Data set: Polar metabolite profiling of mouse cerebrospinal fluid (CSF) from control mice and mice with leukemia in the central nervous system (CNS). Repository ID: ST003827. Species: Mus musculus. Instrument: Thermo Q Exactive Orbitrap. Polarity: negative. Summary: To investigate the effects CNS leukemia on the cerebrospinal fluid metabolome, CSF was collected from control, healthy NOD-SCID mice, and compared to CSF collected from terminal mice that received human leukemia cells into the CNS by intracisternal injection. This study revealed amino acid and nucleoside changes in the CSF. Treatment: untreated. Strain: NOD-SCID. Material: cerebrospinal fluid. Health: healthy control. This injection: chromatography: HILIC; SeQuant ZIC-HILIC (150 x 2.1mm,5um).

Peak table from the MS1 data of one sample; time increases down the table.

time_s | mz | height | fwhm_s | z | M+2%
1038 | 377.903 | 7.5e5 | 15 | - | -
1038 | 228.941 | 6.8e5 | 13 | - | -
1038 | 103.413 | 6.0e5 | 25 | - | -
1038 | 245.958 | 5.3e5 | 13 | - | -
1038 | 79.865 | 4.9e5 | 24 | - | -
1038 | 860.386 | 4.7e5 | 8 | - | -
1038 | 384.876 | 4.5e5 | 5 | - | -
1038 | 838.397 | 4.4e5 | 8 | - | -
1038 | 440.829 | 4.3e5 | 32 | - | -
1039 | 579.812 | 5.5e6 | 25 | 1 | -
1039 | 877.712 | 4.3e6 | 24 | - | -
1039 | 368.384 | 4.0e6 | 29 | 2 | -
1039 | 970.687 | 2.0e6 | 25 | - | -
1039 | 205.966 | 1.5e6 | 19 | - | -
1039 | 165.973 | 1.4e6 | 27 | - | -
1039 | 826.734 | 1.4e6 | 30 | - | -
1039 | 633.297 | 1.2e6 | 27 | - | -
1039 | 508.835 | 1.1e6 | 32 | - | -
1039 | 825.230 | 1.1e6 | 25 | - | -
1039 | 167.961 | 1.0e6 | 48 | - | -
1039 | 732.095 | 9.1e5 | 17 | - | -
1039 | 792.746 | 8.0e5 | 25 | - | -
1039 | 356.905 | 7.6e5 | 10 | - | -
1039 | 845.729 | 7.0e5 | 25 | - | -
1039 | 951.193 | 6.6e5 | 6 | - | -
1039 | 420.865 | 4.4e5 | 5 | - | -
1039 | 334.870 | 4.4e5 | 25 | - | -
1040 | 269.928 | 1.8e6 | 34 | - | -
1040 | 334.913 | 4.4e5 | 36 | - | -
1041 | 401.370 | 4.4e6 | 30 | - | -
1041 | 256.927 | 3.5e6 | 43 | 1 | -
1041 | 296.920 | 3.4e6 | 37 | - | -
1041 | 468.856 | 1.8e6 | 35 | - | -
1041 | 228.944 | 1.3e6 | 41 | - | -
1041 | 100.002 | 1.1e6 | 32 | - | -
1041 | 838.063 | 9.5e5 | 27 | - | -
1041 | 789.408 | 9.4e5 | 19 | - | -
1041 | 334.918 | 7.7e5 | 36 | - | -
1041 | 387.879 | 6.5e5 | 17 | - | -
1041 | 100.988 | 5.5e5 | 11 | - | -
1041 | 646.792 | 5.4e5 | 22 | - | -
1041 | 74.962 | 5.2e5 | 14 | - | -
1041 | 168.973 | 4.9e5 | 44 | - | -
1041 | 683.778 | 4.8e5 | 16 | - | -
1041 | 699.776 | 4.7e5 | 6 | - | -
1042 | 666.283 | 1.4e6 | 29 | - | -
1042 | 845.229 | 1.1e6 | 24 | - | -
1042 | 813.738 | 8.0e5 | 24 | - | -
1042 | 878.716 | 7.7e5 | 6 | - | -
1042 | 508.850 | 7.3e5 | 18 | - | -
1042 | 653.795 | 5.4e5 | 30 | - | -
1044 | 257.982 | 1.6e6 | 4 | - | -
1044 | 686.781 | 7.8e5 | 21 | - | -
1044 | 633.797 | 9.5e5 | 22 | - | -
1044 | 310.935 | 6.5e5 | 3 | - | -
1044 | 354.893 | 4.9e5 | 6 | - | -
1046 | 204.971 | 6.3e5 | 32 | - | -
1046 | 367.873 | 4.7e5 | 13 | - | -
1047 | 228.920 | 1.4e6 | 43 | - | -
1047 | 294.897 | 1.3e6 | 6 | - | -
1047 | 230.947 | 9.8e5 | 24 | - | -
1047 | 228.947 | 5.1e5 | 16 | - | -
1047 | 454.853 | 4.4e5 | 4 | - | -
1049 | 100.988 | 4.4e5 | 6 | - | -
1050 | 257.982 | 2.9e6 | 3 | 1 | 8
1050 | 190.944 | 8.6e5 | 44 | - | -
1050 | 228.013 | 5.3e5 | 9 | - | -
1050 | 152.989 | 4.7e5 | 11 | - | -
1050 | 138.986 | 4.6e5 | 8 | - | -
1050 | 376.371 | 4.6e5 | 20 | - | -
1052 | 162.953 | 1.2e6 | 11 | - | -
1052 | 746.747 | 1.2e6 | 14 | - | -
1052 | 779.734 | 1.2e6 | 13 | - | -
1052 | 905.696 | 7.5e5 | 10 | - | -
1052 | 102.990 | 7.4e5 | 33 | - | -
1052 | 938.679 | 5.6e5 | 11 | - | -
1052 | 268.910 | 5.1e5 | 36 | - | -
1052 | 185.976 | 5.0e5 | 19 | - | -
1054 | 162.954 | 1.3e6 | 8 | - | -
1054 | 885.698 | 7.9e5 | 13 | - | -
1054 | 82.975 | 6.9e5 | 6 | - | -
1055 | 840.705 | 3.4e6 | 17 | 1 | 11
1055 | 946.669 | 2.2e6 | 16 | - | -
1055 | 726.751 | 1.8e6 | 13 | - | -
1055 | 673.770 | 1.7e6 | 14 | 1 | -
1055 | 620.786 | 1.6e6 | 14 | 1 | -
1055 | 567.803 | 1.5e6 | 16 | 1 | -
1055 | 640.782 | 1.5e6 | 11 | - | -
1055 | 693.765 | 1.3e6 | 13 | - | -
1055 | 461.838 | 1.1e6 | 13 | 1 | -
1055 | 587.799 | 1.0e6 | 8 | 1 | -
1055 | 799.730 | 1.0e6 | 13 | - | -
1055 | 500.825 | 9.2e5 | 21 | - | -
1055 | 145.014 | 8.7e5 | 16 | - | -
1055 | 417.846 | 8.7e5 | 18 | - | -
1055 | 832.716 | 8.3e5 | 13 | - | -
1055 | 852.715 | 6.2e5 | 17 | - | -
1055 | 409.357 | 5.8e5 | 16 | - | -
1055 | 524.805 | 5.7e5 | 16 | - | -
1055 | 924.685 | 4.7e5 | 17 | - | -
